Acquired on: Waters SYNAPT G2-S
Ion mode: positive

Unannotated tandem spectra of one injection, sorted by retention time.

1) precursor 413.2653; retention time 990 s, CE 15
- 265.8106 (100)
- 204.8350 (74)
- 327.8006 (50)
- 190.8970 (49)
- 260.7673 (42)
- 285.8227 (38)
- 261.7881 (38)
- 349.8344 (35)
- 311.8438 (35)
- 301.8232 (34)

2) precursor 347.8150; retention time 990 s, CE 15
- 204.8327 (100)
- 266.8326 (34)
- 205.8331 (18)
- 136.0624 (14)
- 202.8363 (10)
- 132.9016 (9)
- 222.8425 (8)
- 232.8325 (6)
- 204.9589 (6)
- 240.8516 (6)

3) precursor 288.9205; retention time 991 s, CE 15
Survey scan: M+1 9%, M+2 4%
- 128.8713 (100)
- 220.8830 (76)
- 172.8627 (70)
- 232.1848 (63)
- 134.8951 (58)
- 190.8704 (51)
- 210.8619 (50)
- 232.7795 (49)
- 157.8999 (46)
- 212.8708 (45)

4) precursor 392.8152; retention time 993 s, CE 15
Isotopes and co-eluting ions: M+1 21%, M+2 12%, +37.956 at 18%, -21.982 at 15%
- 156.8886 (100)
- 287.3040 (57)
- 239.8769 (45)
- 112.9009 (39)
- 302.8227 (31)
- 292.7838 (29)
- 156.8925 (29)
- 258.8293 (28)
- 234.8691 (26)
- 176.9083 (23)

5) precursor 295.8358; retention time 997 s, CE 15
- 171.8574 (100)
- 127.8868 (46)
- 193.8923 (44)
- 189.8692 (38)
- 195.8846 (34)
- 233.8525 (31)
- 171.0336 (29)
- 257.8564 (25)
- 218.8202 (21)
- 118.9456 (20)

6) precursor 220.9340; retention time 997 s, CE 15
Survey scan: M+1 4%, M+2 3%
- 107.0521 (100)
- 150.0691 (62)
- 160.9630 (56)
- 111.8907 (42)
- 196.9320 (33)

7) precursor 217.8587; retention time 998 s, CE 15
- 119.0857 (100)
- 184.2264 (89)
- 113.9064 (85)
- 189.0734 (84)
- 148.9111 (81)
- 180.0081 (81)
- 148.8999 (70)

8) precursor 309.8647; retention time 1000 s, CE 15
- 209.8734 (100)
- 250.9021 (23)
- 171.8556 (18)
- 227.8806 (16)
- 210.8716 (12)
- 210.8833 (11)
- 250.8964 (11)
- 206.8176 (7)
- 188.8361 (6)
- 228.8900 (6)

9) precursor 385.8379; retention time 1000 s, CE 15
- 254.8441 (100)
- 218.8238 (67)
- 316.7995 (67)
- 370.7004 (44)
- 147.8913 (41)
- 286.7905 (39)
- 323.8239 (37)
- 276.8237 (35)
- 321.8238 (33)
- 332.7639 (33)

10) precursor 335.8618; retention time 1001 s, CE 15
- 171.8560 (100)
- 205.8363 (81)
- 255.8549 (57)
- 189.8703 (56)
- 173.8873 (50)
- 221.8179 (47)
- 207.8797 (46)
- 255.8450 (43)
- 167.1408 (39)
- 214.8290 (39)

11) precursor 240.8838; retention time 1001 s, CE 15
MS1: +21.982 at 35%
- 194.9680 (100)
- 135.1062 (10)
- 140.8721 (9)
- 127.8998 (9)
- 113.9273 (7)
- 118.9206 (5)
- 228.8191 (5)
- 129.8876 (4)
- 152.0896 (4)

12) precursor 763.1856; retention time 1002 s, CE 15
- 110.0760 (100)
- 515.7047 (93)
- 734.8919 (75)
- 590.2543 (62)
- 186.1040 (54)
- 555.2026 (54)
- 687.1061 (54)
- 524.6990 (45)
- 401.7847 (43)
- 494.7420 (41)

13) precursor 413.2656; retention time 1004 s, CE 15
- 413.2639 (100)
- 226.9169 (83)
- 266.8067 (82)
- 327.8114 (68)
- 204.8322 (65)
- 249.8098 (63)
- 159.9289 (56)
- 214.8295 (53)
- 302.8187 (49)
- 290.7982 (49)

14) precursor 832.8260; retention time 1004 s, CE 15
- 355.0673 (100)
- 815.5738 (97)
- 218.1032 (68)
- 307.9832 (68)
- 787.6372 (63)
- 250.9634 (62)
- 343.9507 (59)
- 565.6093 (59)
- 680.6977 (55)
- 269.1106 (52)

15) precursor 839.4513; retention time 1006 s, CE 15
- 542.9856 (100)
- 446.1870 (97)
- 446.0901 (82)
- 835.7851 (82)
- 804.5176 (78)
- 660.6115 (77)
- 492.0186 (73)
- 672.3693 (73)
- 810.0988 (73)
- 709.5223 (72)

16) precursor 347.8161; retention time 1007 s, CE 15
- 204.8335 (100)
- 222.8434 (27)
- 222.8502 (14)
- 156.8898 (11)
- 128.8944 (8)
- 258.8290 (8)
- 248.8291 (7)
- 284.8764 (6)
- 267.8287 (5)
- 205.8339 (5)

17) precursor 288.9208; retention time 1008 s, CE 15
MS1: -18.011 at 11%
- 230.2823 (100)
- 143.8700 (82)
- 233.8577 (82)
- 201.8956 (77)
- 221.0293 (68)
- 172.8594 (60)
- 212.8707 (58)
- 144.8638 (55)
- 189.1637 (55)
- 248.8750 (52)

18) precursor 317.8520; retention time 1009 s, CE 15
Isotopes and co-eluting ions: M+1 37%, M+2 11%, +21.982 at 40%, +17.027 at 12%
- 205.9017 (100)
- 208.9191 (86)
- 247.8504 (71)
- 203.8666 (67)
- 292.0880 (63)
- 214.8288 (60)
- 182.9355 (58)
- 189.8675 (57)
- 156.8937 (53)
- 214.8812 (51)

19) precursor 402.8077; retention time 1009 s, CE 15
- 232.0816 (100)
- 345.7641 (95)
- 292.8643 (71)
- 144.0141 (67)
- 194.8720 (62)
- 283.8229 (62)
- 341.8595 (62)
- 327.8149 (61)
- 347.0027 (61)
- 221.2807 (56)

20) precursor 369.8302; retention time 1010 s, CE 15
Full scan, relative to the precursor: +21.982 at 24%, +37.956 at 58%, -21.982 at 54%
- 317.8060 (100)
- 264.8831 (88)
- 312.7997 (85)
- 252.8317 (73)
- 194.8784 (72)
- 249.8340 (70)
- 152.8762 (67)
- 170.9320 (65)
- 259.2892 (65)
- 312.8819 (60)

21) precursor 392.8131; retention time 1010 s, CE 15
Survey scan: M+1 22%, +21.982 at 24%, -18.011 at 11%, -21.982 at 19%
- 156.8891 (100)
- 250.2706 (99)
- 258.8283 (90)
- 214.8269 (89)
- 244.7943 (85)
- 332.7989 (82)
- 302.8353 (72)
- 212.8282 (67)
- 188.8615 (56)
- 212.8452 (53)

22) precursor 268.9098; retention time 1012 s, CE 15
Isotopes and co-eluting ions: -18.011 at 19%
- 101.0865 (100)
- 173.0785 (75)
- 191.8686 (72)
- 204.9102 (68)
- 196.9208 (62)
- 110.9016 (60)
- 190.8930 (53)
- 161.0873 (51)
- 157.8670 (51)
- 124.8987 (49)

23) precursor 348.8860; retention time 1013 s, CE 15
- 204.8346 (100)
- 222.8444 (27)
- 266.8351 (18)
- 248.8301 (11)
- 222.8392 (8)
- 214.9176 (8)
- 289.8404 (8)
- 223.8430 (7)
- 136.0630 (7)
- 252.8395 (6)

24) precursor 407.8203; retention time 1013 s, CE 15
- 347.8488 (100)
- 326.8007 (97)
- 276.8254 (60)
- 246.8099 (59)
- 189.8719 (50)
- 264.7967 (49)
- 318.7861 (49)
- 282.8077 (47)
- 298.8043 (43)
- 172.8606 (39)

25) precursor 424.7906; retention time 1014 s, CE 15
- 264.8008 (100)
- 326.7957 (83)
- 333.8241 (57)
- 327.8033 (56)
- 272.8148 (55)
- 284.8054 (44)
- 388.2172 (44)
- 254.8416 (42)
- 318.3098 (42)
- 202.8513 (42)

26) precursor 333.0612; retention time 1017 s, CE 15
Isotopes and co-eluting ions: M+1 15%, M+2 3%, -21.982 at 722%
- 232.8347 (100)
- 187.8314 (89)
- 189.8473 (76)
- 319.1516 (75)
- 171.8550 (73)
- 250.0480 (67)
- 249.8267 (64)
- 179.0833 (61)
- 286.1645 (61)
- 275.8406 (59)

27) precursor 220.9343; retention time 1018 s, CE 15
- 111.8938 (100)
- 163.9610 (96)
- 153.1006 (86)
- 133.9122 (79)

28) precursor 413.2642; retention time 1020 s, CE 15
- 115.9144 (100)
- 326.9641 (96)
- 161.9796 (81)
- 331.8040 (80)
- 204.8331 (76)
- 312.8074 (76)
- 110.0636 (76)
- 413.2687 (75)
- 249.8027 (70)
- 261.7795 (68)

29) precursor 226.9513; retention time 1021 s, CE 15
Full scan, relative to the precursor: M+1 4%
- 129.5815 (100)
- 131.3052 (23)
- 124.5810 (18)

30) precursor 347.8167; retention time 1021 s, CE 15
- 204.8352 (100)
- 222.8465 (30)
- 136.0605 (19)
- 266.8362 (12)
- 205.8330 (11)
- 249.8363 (9)
- 301.8452 (7)
- 289.8437 (6)
- 284.8419 (6)
- 180.0125 (6)

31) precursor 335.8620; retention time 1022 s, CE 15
- 189.8493 (100)
- 187.8350 (84)
- 202.8806 (59)
- 317.8535 (50)
- 207.8500 (43)
- 253.8618 (42)
- 299.8441 (41)
- 185.8350 (39)
- 169.8595 (38)
- 240.8582 (38)

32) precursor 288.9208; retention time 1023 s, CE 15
- 212.8732 (100)
- 211.8694 (61)
- 172.8599 (55)
- 280.2180 (50)
- 173.8728 (45)
- 144.8674 (44)
- 120.9515 (41)
- 187.2404 (41)
- 229.8727 (38)
- 188.2209 (34)

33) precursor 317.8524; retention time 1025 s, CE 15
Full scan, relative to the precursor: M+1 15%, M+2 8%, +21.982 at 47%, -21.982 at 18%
- 131.9096 (100)
- 311.0733 (95)
- 210.2292 (91)
- 172.8662 (80)
- 302.7892 (70)
- 217.0104 (64)
- 265.0050 (64)
- 253.8954 (61)
- 187.9482 (57)
- 105.0715 (54)

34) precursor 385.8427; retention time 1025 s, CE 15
- 206.8206 (100)
- 248.8246 (94)
- 258.8517 (77)
- 303.7974 (77)
- 254.8447 (75)
- 213.8483 (71)
- 169.0156 (60)
- 210.8427 (57)
- 357.8353 (57)
- 243.7942 (56)

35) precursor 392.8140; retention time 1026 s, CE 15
- 299.8222 (100)
- 144.8692 (79)
- 164.9283 (75)
- 278.7903 (75)
- 129.8979 (75)
- 296.2889 (74)
- 219.8595 (71)
- 156.8844 (69)
- 240.8826 (69)
- 255.9822 (69)

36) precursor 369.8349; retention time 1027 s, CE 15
- 310.1137 (100)
- 324.8419 (76)
- 241.1064 (75)
- 283.8619 (62)
- 310.8783 (62)
- 303.0327 (60)
- 352.8198 (60)
- 328.8086 (56)
- 272.7988 (55)
- 284.8864 (55)

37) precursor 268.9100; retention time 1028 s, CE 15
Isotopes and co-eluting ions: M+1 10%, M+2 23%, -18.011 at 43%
- 191.8950 (100)
- 138.9643 (77)
- 132.9053 (62)
- 131.9062 (49)
- 112.9031 (48)
- 180.8341 (46)
- 208.9034 (45)
- 220.2737 (38)
- 149.8567 (35)
- 192.8699 (34)

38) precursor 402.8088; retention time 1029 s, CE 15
- 200.8546 (100)
- 331.2975 (91)
- 299.9770 (87)
- 256.9555 (73)
- 329.8098 (71)
- 295.8062 (70)
- 387.7782 (67)
- 358.8084 (54)
- 362.4136 (53)
- 316.8169 (50)

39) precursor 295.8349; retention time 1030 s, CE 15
- 189.8676 (100)
- 211.8852 (57)
- 132.9177 (32)
- 210.8734 (31)
- 203.8698 (27)
- 255.8742 (27)
- 100.9591 (26)
- 233.8577 (26)
- 235.1219 (25)
- 207.8773 (24)

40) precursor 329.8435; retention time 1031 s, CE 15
- 158.9252 (100)
- 127.1190 (97)
- 194.8753 (92)
- 170.8841 (78)
- 296.0764 (78)
- 181.9354 (73)
- 139.8624 (61)
- 228.8949 (56)
- 252.8643 (56)
- 254.8428 (56)

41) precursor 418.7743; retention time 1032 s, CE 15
- 178.9062 (100)
- 355.7977 (97)
- 320.8875 (85)
- 186.9248 (77)
- 240.8853 (71)
- 258.1209 (65)
- 244.8191 (64)
- 259.2413 (56)
- 259.8453 (56)
- 295.7975 (56)

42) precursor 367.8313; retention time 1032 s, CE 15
- 316.9283 (100)
- 310.8551 (83)
- 265.8334 (81)
- 299.1335 (77)
- 249.8437 (73)
- 107.9757 (71)
- 247.8497 (65)
- 214.8203 (63)
- 231.8337 (63)
- 250.9128 (63)

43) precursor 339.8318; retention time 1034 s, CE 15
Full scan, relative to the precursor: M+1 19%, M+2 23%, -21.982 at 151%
- 204.8321 (100)
- 274.3038 (98)
- 175.0058 (92)
- 177.9134 (92)
- 225.1472 (85)
- 253.0650 (79)
- 183.0161 (77)
- 194.9236 (75)
- 252.9551 (75)
- 190.8357 (72)

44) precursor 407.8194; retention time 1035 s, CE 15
- 264.8037 (100)
- 326.7939 (70)
- 246.8065 (69)
- 298.8065 (62)
- 294.8362 (60)
- 345.8203 (54)
- 158.9404 (51)
- 328.7970 (48)
- 273.7928 (48)
- 346.8378 (47)

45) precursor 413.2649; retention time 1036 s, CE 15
- 353.8111 (100)
- 301.1374 (82)
- 267.8004 (75)
- 303.8262 (69)
- 171.9338 (57)
- 294.8104 (55)
- 210.8913 (52)
- 292.8368 (52)
- 352.8483 (52)
- 354.8017 (52)

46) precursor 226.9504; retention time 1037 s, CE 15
- 213.7357 (100)
- 126.7028 (89)
- 173.0800 (81)
- 136.9338 (66)
- 115.5544 (62)
- 151.2109 (51)
- 173.1365 (49)
- 138.4547 (36)
- 137.3792 (35)
- 114.8029 (32)

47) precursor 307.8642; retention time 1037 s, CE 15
- 209.8734 (100)
- 227.8845 (36)
- 210.8749 (16)
- 250.8955 (16)
- 268.9127 (16)
- 192.8717 (14)
- 250.9055 (11)
- 245.8956 (7)
- 222.9214 (7)
- 223.8876 (6)

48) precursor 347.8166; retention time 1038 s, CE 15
- 204.8327 (100)
- 266.8328 (32)
- 204.8385 (18)
- 256.1570 (17)
- 258.8334 (13)
- 265.8293 (12)
- 222.8432 (11)
- 202.8375 (11)
- 310.8113 (11)
- 205.8380 (10)

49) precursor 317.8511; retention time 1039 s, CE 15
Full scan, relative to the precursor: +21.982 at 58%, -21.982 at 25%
- 222.8322 (100)
- 193.8738 (96)
- 225.0980 (94)
- 200.8398 (81)
- 214.8423 (69)
- 311.0818 (67)
- 228.0654 (65)
- 213.8412 (57)
- 261.2436 (54)
- 135.0563 (52)

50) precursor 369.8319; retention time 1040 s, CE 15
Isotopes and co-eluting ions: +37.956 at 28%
- 234.8279 (100)
- 255.7938 (94)
- 132.9051 (81)
- 235.8406 (81)
- 232.8328 (75)
- 190.8453 (73)
- 284.8483 (71)
- 249.8787 (67)
- 223.8085 (65)
- 120.0033 (63)

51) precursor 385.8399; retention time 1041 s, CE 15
- 316.7968 (100)
- 285.8191 (85)
- 256.8535 (66)
- 286.7896 (66)
- 156.9900 (61)
- 276.8231 (60)
- 236.9564 (56)
- 277.8352 (53)
- 323.8292 (52)
- 255.8433 (52)

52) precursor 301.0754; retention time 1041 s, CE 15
- 213.8783 (100)
- 146.9053 (76)
- 189.0494 (64)
- 113.0696 (62)
- 129.8801 (62)
- 175.8793 (60)
- 261.9034 (60)
- 126.8789 (58)
- 228.8188 (56)
- 174.9278 (52)

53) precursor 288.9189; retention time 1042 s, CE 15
- 128.8730 (100)
- 172.8622 (98)
- 211.8675 (72)
- 228.8270 (66)
- 212.8734 (58)
- 186.1154 (57)
- 200.9002 (55)
- 112.9891 (50)
- 126.1277 (48)
- 168.0547 (48)

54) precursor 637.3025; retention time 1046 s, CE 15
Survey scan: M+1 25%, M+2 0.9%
- 164.0328 (100)
- 546.6810 (79)
- 346.7441 (68)
- 551.8654 (60)
- 396.7373 (59)
- 475.7473 (57)
- 469.7956 (52)
- 573.6932 (52)
- 323.7483 (51)
- 404.8152 (51)

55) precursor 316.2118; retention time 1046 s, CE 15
- 214.8290 (100)
- 253.8474 (68)
- 191.8483 (59)
- 186.8800 (49)
- 173.1273 (44)
- 218.8205 (40)
- 177.8316 (37)
- 217.8603 (34)
- 188.8301 (32)
- 207.8812 (32)

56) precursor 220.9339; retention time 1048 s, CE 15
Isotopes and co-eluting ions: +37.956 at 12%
- 128.0631 (100)
- 133.9119 (81)
- 148.9137 (77)
- 163.0997 (57)
- 212.2670 (55)
- 122.1079 (45)
- 167.0618 (43)
- 111.9601 (36)
- 145.0648 (36)
- 153.0700 (28)

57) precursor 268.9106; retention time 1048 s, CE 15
- 210.8784 (100)
- 179.0863 (69)
- 257.2930 (69)
- 252.9480 (65)
- 127.8618 (59)
- 164.8916 (56)
- 233.8648 (50)
- 209.9053 (48)
- 171.8531 (46)
- 259.9840 (44)

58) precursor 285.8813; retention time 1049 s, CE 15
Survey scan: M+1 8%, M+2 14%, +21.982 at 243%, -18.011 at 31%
- 209.8736 (100)
- 176.1947 (45)
- 209.8684 (34)
- 186.8813 (28)
- 212.8755 (22)
- 212.8452 (20)
- 226.8937 (19)
- 225.8743 (16)
- 252.8274 (16)
- 112.8988 (14)

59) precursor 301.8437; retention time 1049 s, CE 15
- 162.8218 (100)
- 172.8630 (72)
- 214.8820 (61)
- 229.0865 (56)
- 181.9278 (54)
- 209.8762 (52)
- 112.8987 (50)
- 286.0904 (43)
- 204.8377 (42)
- 238.8716 (42)

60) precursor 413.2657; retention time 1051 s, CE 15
- 125.9921 (100)
- 293.8206 (65)
- 327.8070 (64)
- 349.7592 (62)
- 265.8057 (53)
- 188.2195 (49)
- 204.8311 (47)
- 258.8224 (39)
- 306.8156 (39)
- 273.8550 (37)
